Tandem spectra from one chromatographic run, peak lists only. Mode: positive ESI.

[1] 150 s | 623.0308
       mz INTENSITY
===================
 149.0250       100
 476.0014        97
 522.0496        81
 402.3511        80
 518.1918        80
 297.1524        76
 373.1411        76
 406.0077        74
 491.0104        74
 361.0911        72
 332.9548        69
 558.0539        69
 327.1660        68
 455.9769        66

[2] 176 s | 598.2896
       mz INTENSITY
===================
 428.1983       100
 513.2386        88
 514.2357        34
 171.0754        34
 428.7010        31
 513.7379        30
 284.1590        23
 470.2582        22
 430.1933        21
 242.1104        20
 189.0855        19
 139.0591        18
 233.0660        16
 417.1177        15

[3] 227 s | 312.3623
       mz INTENSITY
===================
 312.3629       100
 107.0765        19
 272.9135        17
 237.1074        15
 110.9890        15
 114.0931        15
 105.0335        14
  71.0159        14
 106.0914        14
 167.1247        13
  98.9809        12
 172.9279        12
 221.8695        12
 272.1981        12

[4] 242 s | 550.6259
       mz INTENSITY
===================
 550.6260       100
 115.9591        25
 378.0800        14
 303.1878        14
 460.9994        14
 269.9428        14
 103.8571        12
 293.0838        11
 404.3713        11
  77.0332        11
 286.0920        11
  95.0455        11
 103.0342        11
 513.6003        11

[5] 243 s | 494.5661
       mz INTENSITY
===================
 494.5665       100
  73.9145        14
 106.0389        14
 310.0798        13
 123.0417        11
 105.0297        10
 360.8535        10
 202.0877        10
 439.1903         9
 181.0485         9
 432.2446         9
 225.0308         9
 352.1911         9
 419.1812         9

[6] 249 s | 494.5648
       mz INTENSITY
===================
 494.5659       100
 114.0888        14
 394.9774        13
  93.0695        13
 139.0872        13
 365.1406        13
 448.3901        13
 295.1225        12
 298.3412        12
 433.2329        12
 220.9288        11
 219.2067        11
 261.1296        11
 478.8336        11

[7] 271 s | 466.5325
       mz INTENSITY
===================
 466.5336       100
 105.0327        37
 301.1320        16
 325.1482        16
 196.9774        16
 212.0902        16
 144.8996        16
 195.9437        15
 183.1003        15
 167.0371        13
 288.2074        13
 216.0309        13
 243.2869        13
 154.0880        12

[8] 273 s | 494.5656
       mz INTENSITY
===================
 494.5652       100
 270.3108         8
 162.9163         6
 211.2082         6
 389.6974         5
 242.1287         5
 169.0186         5
 252.0551         5
 156.9761         5
 241.0473         5
 105.0293         5
 255.0621         5
 235.1736         4
 243.1040         4

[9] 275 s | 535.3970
       mz INTENSITY
===================
 243.1955       100
 291.0898        66
 225.0368        64
 369.2962        61
 267.2690        56
 239.2400        55
 387.9963        55
 149.0615        54
 361.1762        52
 260.0834        50
 247.0998        49
 535.3948        49
 370.3015        48
 147.1166        47

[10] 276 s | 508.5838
       mz INTENSITY
===================
 508.5793       100
 105.0304        27
 270.3144        26
 295.1361        20
 233.0750        19
 183.0976        18
 389.2502        17
 431.1583        15
 417.2107        15
 239.2361        15
 242.2772        15
 466.2382        15
 114.0526        14
 135.1164        14

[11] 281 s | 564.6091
       mz INTENSITY
===================
 564.6021       100
 251.1220        22
 389.9135        20
 149.0216        19
 327.0584        19
 435.0553        18
 504.2378        18
 325.2456        18
 313.2100        17
 189.0275        17
  97.8823        16
 237.0889        16
 500.1086        15
 224.8997        15

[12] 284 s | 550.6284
       mz INTENSITY
===================
 550.6278       100
 166.0803         6
 310.3145         4
 111.0811         4
 526.1092         4
 133.9660         4
 431.1477         3
 424.7273         3
 267.2618         3
 424.4652         3
 308.9643         3
 463.1875         3
 110.0652         3
 407.2065         3

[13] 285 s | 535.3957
       mz INTENSITY
===================
 127.1099       100
 227.1290        75
  97.0639        70
 369.3014        69
 260.0899        66
 351.1690        65
 307.1153        61
  85.0975        59
 135.0795        58
 260.9851        58
 359.9818        57
 404.7074        56
 423.8184        56
 535.3919        56

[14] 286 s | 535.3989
       mz INTENSITY
===================
 105.0335       100
 243.1929        94
 119.0528        83
 292.9719        64
 260.0099        62
 239.2323        61
  55.8974        60
 486.0509        60
  81.0663        58
 105.0029        56
 480.7410        52
 199.0279        51
 387.1240        51
 157.8641        50

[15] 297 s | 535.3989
       mz INTENSITY
===================
  95.0844       100
 298.3603       100
 353.1171       100
 335.2006        96
  88.0382        93
 535.3970        91
 401.0967        88
 416.9594        88
 106.0464        86
 464.8019        83
 301.1461        82
 259.0865        79
 207.1347        78
 232.1717        78

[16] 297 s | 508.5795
       mz INTENSITY
===================
 508.5815       100
 119.0853        23
 298.3461        13
 506.5650        13
 342.2428        13
 404.2838        13
 395.1396        12
 106.0321        12
 257.9785        11
 291.9079        11
 117.0657        11
 239.2285        11
 149.1174        10
 229.1227        10

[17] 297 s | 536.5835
       mz INTENSITY
===================
 536.5809       100
 536.5912        78
 407.2589        22
 374.2214        19
 270.3237        18
 121.0872        18
 313.0870        18
 418.1089        18
 266.1161        17
 351.2557        17
 341.2397        16
 433.9741        16
 219.0126        16
 241.9743        16

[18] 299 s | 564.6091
       mz INTENSITY
===================
 564.6109       100
 267.2646        18
 298.3426        17
 561.2885        13
 111.0414        12
 321.0151        12
 312.3278        12
 149.0276        11
 174.0065        11
 215.0272        11
 280.0825        11
 410.8932        11
 433.1876        11
 362.8805        11

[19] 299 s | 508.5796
       mz INTENSITY
===================
 508.5797       100
 270.3143        12
 369.1336        12
 284.2998         9
 175.0674         9
 298.3459         9
 201.1028         8
 158.0240         8
  79.0687         8
 114.0527         8
 188.0340         8
 286.9537         8
 400.8897         8
 145.0936         8

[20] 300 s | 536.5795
       mz INTENSITY
===================
 536.5765       100
  85.0975        20
 267.1515        20
 267.2749        17
 299.3447        15
 277.1229        14
 476.2276        14
 129.1011        14
 149.0276        14
 401.9650        13
 472.9063        13
 271.9029        13
 239.2363        12
 215.9580        12

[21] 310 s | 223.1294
       mz INTENSITY
===================
 179.0606       100
 153.0460        24
 152.0484        22
 180.0663        21
 128.0506        16
 207.0547        15
 208.0510        14
 170.0598        12
 197.0708        12
 150.0654        11
 155.0712        11
 110.0193        10
 102.0343        10
 179.0919        10

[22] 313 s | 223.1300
       mz INTENSITY
===================
 179.0599       100
 180.0609        22
 153.0438        20
 206.9401        17
 152.0488        17
 133.9636        16
 121.0263        15
 130.0350        14
 101.0343        13
 167.0732        13
 189.0520        13
  91.0537        12
 197.0709        12
 135.0425        11

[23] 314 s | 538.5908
       mz INTENSITY
===================
 536.6075       100
 538.5951        94
 243.1909        20
 239.2322        15
 349.0460        15
 435.2998        14
 157.0235        14
 270.3231        14
 359.1864        14
 277.0499        13
 424.9607        13
 192.0759        13
 247.0936        13
 223.0641        12

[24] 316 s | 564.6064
       mz INTENSITY
===================
 564.6105       100
  96.0852        20
 257.1490        18
 298.3466        18
 205.1027        17
 137.1365        17
 433.2743        16
 265.0987        16
 371.1934        16
  93.0676        16
 481.0545        16
 164.9177        16
 419.1417        15
 444.0107        15

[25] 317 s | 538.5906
       mz INTENSITY
===================
 536.6118       100
 536.5811        67
 538.5912        46
 105.0334        13
 221.1238        13
 111.1113        13
 498.4962        12
 433.5226        12
 457.1411        12
 133.0610        12
 270.3089        12
 207.0459        12
 137.1296        11
 318.0409        11

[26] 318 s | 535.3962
       mz INTENSITY
===================
 312.3241       100
 267.2651        83
 298.3461        61
 515.2417        50
 292.1252        47
 296.8838        47
 158.9649        46
  95.0805        46
 296.8530        45
 309.0551        44
 223.0939        43
 317.0031        42
 341.0486        41
 442.5000        41

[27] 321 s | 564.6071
       mz INTENSITY
===================
 564.6053       100
 243.1902        21
 105.0318        19
 278.8760        16
 203.0411        16
 279.1217        14
 452.8078        14
  83.0814        13
 305.0078        13
 309.9888        13
 335.0293        13
 111.1146        12
 235.1462        12
 381.3144        12

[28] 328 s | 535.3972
       mz INTENSITY
===================
 535.3947       100
 243.1922        91
 217.0752        71
 257.0533        71
 105.0313        69
 372.2166        63
 338.2021        62
 265.0986        61
 328.4078        60
 133.0953        59
 436.1711        58
 501.5318        58
 215.0591        57
 239.2361        57

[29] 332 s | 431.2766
       mz INTENSITY
===================
 431.2801       100
 260.1620        23
 296.2025        16
 206.0089        14
 199.1399        13
 235.0121        13
 229.0984        13
 190.0674        12
 200.9730        12
 245.1415        12
 305.0668        12
 159.1152        11
 339.0801        11
 214.8930        11

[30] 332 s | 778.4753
       mz INTENSITY
===================
 260.1630       100
 371.1595        17
 633.3906        15
 261.1683        14
 369.3033        12
 391.2134         8
 775.2703         8
 535.3898         7
 271.0610         7
 177.0481         6
 269.1075         6
 243.1974         6
 259.8206         6
 337.1367         6

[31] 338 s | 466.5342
       mz INTENSITY
===================
 466.5367       100
 129.0684        14
 131.0849        13
 149.0202        11
 171.1184        10
 265.1386        10
 267.0603        10
 212.9480        10
 237.1776        10
 287.1792        10
 132.0197         9
 242.2830         9
 212.1246         9
 290.1647         9

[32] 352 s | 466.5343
       mz INTENSITY
===================
 466.5325       100
 184.0708        23
 242.2907        20
 255.0940        19
 175.0806        17
 279.1351        17
 285.1551        16
 107.0868        15
 401.1962        15
 303.1536        15
 347.1733        15
  95.0766        14
 199.0755        14
 265.1441        14

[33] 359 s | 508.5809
       mz INTENSITY
===================
 508.5814       100
 224.0748        11
 117.0700         9
 226.0668         9
 347.1807         9
 192.1091         9
 260.1637         9
 385.3777         9
 139.0005         8
 241.1247         8
 280.2055         8
 345.2131         8
 398.0570         8
 469.3167         8

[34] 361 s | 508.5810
       mz INTENSITY
===================
 508.5775       100
 182.0449        15
 307.0840        15
 285.1315        15
 240.0979        14
  95.0824        14
 506.5712        13
 304.1511        13
 335.1873        13
 106.0832        12
 291.1849        12
 139.0708        12
 233.0781        12
 249.0411        11

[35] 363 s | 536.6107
       mz INTENSITY
===================
 536.6132       100
 286.1757        13
 268.2994        13
 321.2143        11
 239.2375        11
 268.2701        10
 418.7673        10
 249.1602        10
 106.0402         9
 328.1557         9
 235.0609         8
 335.1733         8
 259.1354         8
 516.1128         8

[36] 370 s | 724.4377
       mz INTENSITY
===================
 437.1935       100
 438.1981        23
 439.1977        11
 429.1387         7
 221.1122         7
 295.1979         7
 209.0761         7
 120.0766         6
 338.2390         6
 242.1321         6
 321.0650         6
 428.2374         6
 275.1378         6
 261.2165         6

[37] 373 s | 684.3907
       mz INTENSITY
===================
 270.1860       100
 272.1999        77
 271.1878        25
 269.9658        16
 566.3810        12
 294.2013        12
 437.1932        11
 479.2687        11
 251.1220        10
 245.2224        10
 317.1624        10
 373.2068         9
 214.1739         9
 149.0261         8

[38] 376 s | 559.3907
       mz INTENSITY
===================
 288.1958       100
 272.1999        81
 289.1980        27
 270.1847        23
 273.2022        22
 271.1834         9
 286.1808         6
 237.1148         5
 557.5645         5
 274.2086         4
 351.1325         4
  68.0258         4
 302.2024         4
 349.2354         4

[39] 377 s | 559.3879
       mz INTENSITY
===================
 288.1962       100
 272.1997        87
 273.2041        25
 289.1959        21
 557.4895        11
 271.0251         9
 290.1952         9
 289.1295         9
 169.0497         9
 218.0575         9
 397.1334         8
 139.0356         8
 557.4473         8
 270.1825         7

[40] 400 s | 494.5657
       mz INTENSITY
===================
 494.5652       100
 279.1945        15
 270.3157        14
 212.0640        12
 293.0939        11
 217.0487        10
 249.1788         9
 225.1022         9
 475.2818         8
 183.1217         8
 399.1756         8
 241.1522         8
 109.0975         8
 272.3124         8

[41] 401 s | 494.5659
       mz INTENSITY
===================
 494.5669       100
 184.0715        31
 298.3432        12
 106.0524        11
 270.3143         9
 135.1188         8
 314.1745         8
 223.0314         7
 249.1920         7
 266.1126         7
 222.0825         7
 142.9323         7
 256.1744         7
 279.1900         7

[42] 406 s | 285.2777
       mz INTENSITY
===================
 175.0621       100
 186.0538        39
 146.0608        32
 159.0671        22
 188.0718        18
 202.0891        14
 176.0649        14
 189.0747        13
 202.1132        12
 212.1059        11
 142.0662        10
 109.0966         9
 187.0534         9
 172.0732         9

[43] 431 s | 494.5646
       mz INTENSITY
===================
 494.5663       100
 367.0573        13
 267.0051        13
 101.0543        13
 263.1925        12
 163.1473        11
 247.1717        11
 322.2661        11
 185.0177        11
 241.9679        11
 293.1826        11
 136.9294        11
 161.0922        10
 479.2642        10

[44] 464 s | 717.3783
       mz INTENSITY
===================
 577.5153       100
 714.4124        26
 184.0699        25
 578.5201        25
 315.1018        21
 363.7099        19
 579.5052        19
 142.9456        18
 705.1718        18
 384.2193        17
 391.2686        17
 487.1905        17
 373.2039        17
 328.2205        16

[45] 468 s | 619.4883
       mz INTENSITY
===================
 321.2405       100
 322.2413        19
 319.2247         9
 323.2282         7
 101.0543         7
 347.2509         7
 322.2034         7
 337.2042         7
 335.2202         6
 555.1406         6
 277.2221         6
 322.2819         6
 382.0484         6
 151.1706         6

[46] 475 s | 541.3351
       mz INTENSITY
===================
 541.3329       100
 395.2784        36
 264.2691        34
 225.1517        28
 265.2733        26
 297.2423        17
 211.1764        16
 212.0873        16
 313.2766        16
 371.2009        15
 404.4833        15
 184.0780        14
 357.1900        14
 301.1429        14

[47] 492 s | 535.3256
       mz INTENSITY
===================
 535.3259       100
 264.2673        84
 135.1141        33
 265.2714        21
 282.2815        20
 313.2873        18
 153.1261        17
 122.0536        17
 429.2494        17
  96.0793        17
 289.2173        16
 260.1571        16
 132.1065        16
 303.1222        16

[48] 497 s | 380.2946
       mz INTENSITY
===================
 380.2953       100
 172.0759        36
 159.0681        30
 184.0699        17
 363.3120        14
 242.1473        12
 167.0012        11
 186.0900        11
 232.0928        10
 105.0660        10
 270.2075         9
 284.1989         9
 271.2050         9
 213.0176         9

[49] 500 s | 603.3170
       mz INTENSITY
===================
 603.3134       100
 349.2674        34
 279.1616        16
 135.0749        16
 333.2417        15
 304.1926        15
  89.0558        14
 348.2147        14
 337.2342        14
 428.2782        14
 193.0082        14
 335.3305        14
 543.3270        14
 121.0678        14

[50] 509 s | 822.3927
       mz INTENSITY
===================
 822.3922       100
 820.4030        32
  59.0392        19
 492.0728        16
 437.3260        15
 374.2249        15
 707.3693        15
 377.1762        14
 310.9099        14
 515.1378        14
 537.4768        14
 133.0839        14
 311.1672        14
 171.1183        13

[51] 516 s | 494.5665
       mz INTENSITY
===================
 494.5667       100
 184.0727        10
 283.1746         7
 485.2621         7
 205.0458         6
 186.9507         6
 107.0826         6
 492.5449         6
 270.2794         6
 148.0923         6
 384.1182         5
 100.9584         5
 413.3223         5
 437.2222         5

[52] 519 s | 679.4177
       mz INTENSITY
===================
 679.4178       100
 184.0722        10
 379.2853         7
 224.0154         6
 363.2913         6
 321.2428         6
 503.4706         6
 375.3002         5
 405.3317         5
 411.2198         4
 247.0657         4
 279.1983         4
 293.1727         4
 133.9223         4

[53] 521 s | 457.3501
       mz INTENSITY
===================
 457.3530       100
 122.0692        17
 455.3093        17
  89.9737        14
  81.0663        13
 260.2055        13
 221.1506        12
 285.2257        12
 157.0959        12
 135.0496        12
  93.0773        11
 393.3203        11
 177.1224        11
 247.2220        11

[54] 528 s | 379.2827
       mz INTENSITY
===================
 172.0745       100
 119.0853        98
 186.0863        75
  95.0824        70
  58.9873        69
 133.1046        64
  85.0242        62
 214.2467        60
  99.0402        59
 146.9865        57
 304.1892        56
 159.0692        54
 317.1731        54
 124.0803        53

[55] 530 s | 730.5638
       mz INTENSITY
===================
 591.5337       100
 184.0743        54
 589.5193        47
 133.0834        47
 730.5576        45
 343.3190        40
 592.5389        40
  95.0826        38
 177.1129        35
  89.0564        32
 299.2910        28
 327.2058        24
 180.0869        24
 121.1012        22

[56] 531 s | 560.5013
       mz INTENSITY
===================
 560.5009       100
 264.2636        24
 293.2106        23
 397.3702        18
 307.2249        17
 317.1411        16
 216.1420        16
 265.2670        16
 244.0441        16
 301.2805        16
 161.0998        15
 294.1706        15
 165.1134        14
 227.1051        14

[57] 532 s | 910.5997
       mz INTENSITY
===================
 577.5202       100
 162.0730        74
 578.5250        41
 313.2827        28
 163.0721        20
 385.1180        19
 142.9466        18
 156.1678        16
  99.0442        15
 735.6289        15
 577.6768        15
 155.0099        14
 446.7081        14
 364.8179        14

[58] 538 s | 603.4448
       mz INTENSITY
===================
 603.4449       100
 102.0520        16
 601.4244        15
 286.2234        13
 542.3591        13
 286.2974        12
  97.1012        11
 237.1042        11
 543.3317        11
 257.0247        11
 369.3575        11
 208.0052        11
 319.2620        11
 379.2894        11

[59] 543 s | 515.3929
       mz INTENSITY
===================
 515.3911       100
 257.2439        23
 513.3923        19
 260.1573        18
 513.3494        18
  72.0060        18
 301.1357        18
 456.2407        15
 231.0947        15
 399.2953        14
 167.0707        14
 295.0475        14
  95.0805        14
 227.1231        14

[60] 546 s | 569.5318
       mz INTENSITY
===================
 569.5319       100
 551.5193        12
 331.2994        12
 113.0762         7
 121.0666         6
 260.1653         6
 145.1001         6
 289.2164         6
 332.2992         6
 552.5232         5
  99.0609         5
 127.0905         5
 299.2373         5
 103.0565         5

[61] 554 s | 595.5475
       mz INTENSITY
===================
 595.5486       100
 577.5394        28
 578.5383        26
 341.2446        14
 325.2563        13
 593.3245        13
 221.2274        12
 314.2100        11
 579.5407        11
 253.8859        11
 285.3162        11
 321.2181        11
 321.2537        11
 261.1650        10

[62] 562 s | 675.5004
       mz INTENSITY
===================
 675.4996       100
 381.2952        42
 391.3197        26
 276.1671        19
 221.2272        18
 321.2486        17
 630.6255        17
 265.2572        16
 323.1850        16
 146.0912        16
 281.1321        16
 307.1743        15
 215.1669        15
 309.1684        15

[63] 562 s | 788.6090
       mz INTENSITY
===================
 184.0719       100
 605.5521        21
 185.0749        17
 606.5565        13
 389.2894         7
 439.3776         6
 274.1196         6
 395.2380         6
  83.9989         6
 265.2539         6
 297.1337         6
 441.3423         6
 291.1677         6
 431.3274         6

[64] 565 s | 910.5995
       mz INTENSITY
===================
 577.5209       100
 578.5229        78
 162.0751        39
 575.5037        31
 740.5227        24
 313.2756        23
 579.5314        18
 742.5239        16
 505.1485        16
 457.3789        16
 576.5051        16
 247.8347        16
 288.0016        14
 627.3007        14

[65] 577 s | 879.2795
       mz INTENSITY
===================
 471.1051       100
 473.1044        63
 474.1040        18
 472.1096        14
 474.1738         3

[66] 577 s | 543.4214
       mz INTENSITY
===================
 543.4221       100
 225.0726        27
 260.1586        16
 193.0579        11
 359.2127        11
 231.1187        11
 220.1022        10
 164.0576        10
 361.3294        10
 541.5516        10
 208.9925        10
 219.1772        10
 198.0866         9
 139.0707         9

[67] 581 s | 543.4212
       mz INTENSITY
===================
 543.4214       100
 351.3785        23
 541.4106        22
 274.1988        22
 278.1795        22
 147.0396        22
 229.0534        21
 312.3136        21
 411.2236        20
 111.0874        20
 319.2617        20
 147.1191        19
 237.1502        19
 246.1064        18

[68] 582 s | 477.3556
       mz INTENSITY
===================
 284.2952       100
 256.2589        88
 275.2102        76
 227.1080        75
 151.1389        74
 439.1374        74
 182.1333        73
 475.3269        72
 329.2513        60
 228.2328        59
 293.1997        55
 475.4270        55
 111.0518        54
 120.0634        54

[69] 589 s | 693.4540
       mz INTENSITY
===================
 693.4535       100
 691.5091        54
 552.5084        19
 437.2157        18
 505.3437        14
 551.5084        13
 690.4133        12
 260.1600        11
 351.2553        11
 156.1404        10
 367.2211        10
 335.2185         9
 347.2657         9
 549.4898         9

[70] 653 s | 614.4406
       mz INTENSITY
===================
 614.4402       100
 502.3179        42
 260.1649        21
  95.0863        20
 503.3230        19
 390.1935        16
 598.4660        16
 365.1748        15
 337.1393        15
 118.0852        14
 205.1454        14
 273.8335        14
 340.2195        14
 225.2128        14

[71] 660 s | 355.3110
       mz INTENSITY
===================
 355.3110       100
 353.3659        14
 159.0916        10
 171.0898        10
 158.0809         9
 137.1017         7
 120.0448         7
 284.2931         7
 107.0847         6
 161.0595         6
 172.1159         6
 159.0502         6
 130.1581         6
 136.1189         6

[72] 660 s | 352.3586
       mz INTENSITY
===================
 159.0913       100
 352.3557        87
 171.0941        75
 306.1930        54
 245.0888        52
 144.0795        51
 336.2422        50
  86.0936        48
 132.0792        47
 227.1566        47
 172.0985        45
 169.1428        45
 315.1057        45
 155.1090        43

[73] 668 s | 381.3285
       mz INTENSITY
===================
 381.3263       100
 171.0941        27
 192.1258        17
 124.1092        15
  95.0515        14
 111.0435        14
 227.1652        14
 319.3010        13
  83.0507        12
 139.0756        12
 153.0906        12
 171.1238        12
 198.1316        11
 228.1550        11

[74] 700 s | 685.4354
       mz INTENSITY
===================
 685.4349       100
 683.5186        17
 260.1625        15
  93.0695        13
 281.0445        12
 615.6163        12
 235.1310        12
 124.0891        12
 149.0469        12
 631.4847        12
 360.0760        11
 343.0263        11
 465.3546        11
 205.1177        11

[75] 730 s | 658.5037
       mz INTENSITY
===================
 225.0755       100
 658.5025        71
 243.0900        40
 601.4451        30
 355.2173        29
 244.0886        27
 213.1134        25
 207.0630        21
 179.0729        18
 489.3138        18
 133.0633        17
 191.1102        16
 359.1940        16
 602.4719        16

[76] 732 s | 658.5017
       mz INTENSITY
===================
 225.0744       100
 658.5042        32
 601.4377        27
 655.5283        27
 207.0640        26
 656.4803        21
 185.0178        21
 179.0693        20
 345.1982        19
 460.9441        19
 655.4924        19
 226.0835        18
 294.9347        18
 189.0535        17

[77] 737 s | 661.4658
       mz INTENSITY
===================
 661.4622       100
 659.5143        35
 613.4894        27
 225.0791        24
 550.3511        24
 614.5762        21
 612.5574        20
 337.2061        18
 412.2439        18
 107.0476        18
 165.0980        16
 549.3365        16
 171.0352        15
  80.9446        15

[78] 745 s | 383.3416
       mz INTENSITY
===================
 383.3419       100
 290.2191         7
 102.1203         7
 191.8447         6
 172.1012         6
 160.1048         6
 173.0978         6
 100.0776         6
 116.0549         6
 138.1020         6
 371.9063         6
 119.0094         6
 130.0606         5
 159.0913         5

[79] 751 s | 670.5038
       mz INTENSITY
===================
 670.4990       100
 558.3699        22
 667.4044        20
 132.9968        19
 520.9653        18
  75.9883        17
 193.1022        17
 124.0836        16
 619.3408        16
 157.0833        16
 216.9640        16
 490.9625        16
 667.5488        16
 667.5949        16

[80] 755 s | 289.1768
       mz INTENSITY
===================
 175.0620       100
 188.0695        29
 176.0673        25
 147.0677        25
 124.0838        18
 146.0589        17
 186.0572        17
 166.0968        16
 190.0902        11
 149.1732         9
 161.0761         9
 202.0915         9
 287.1893         9
 165.1951         8

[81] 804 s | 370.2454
       mz INTENSITY
===================
 124.0850       100
 268.2620        31
 269.2628        15
 308.2726        12
 365.9955        12
 241.8844        12
 144.9977        11
 191.0826        11
 190.0097        11
 171.8602        11
 275.0418        11
 289.8531        11
 313.1829        11
 215.0269        11

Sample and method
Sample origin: Pseudomonas aeruginosa
MS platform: maXis
Run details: treatment: bicarbonate; strain: PAO1
Title: Bicarbonate and Pseudomonas 3D
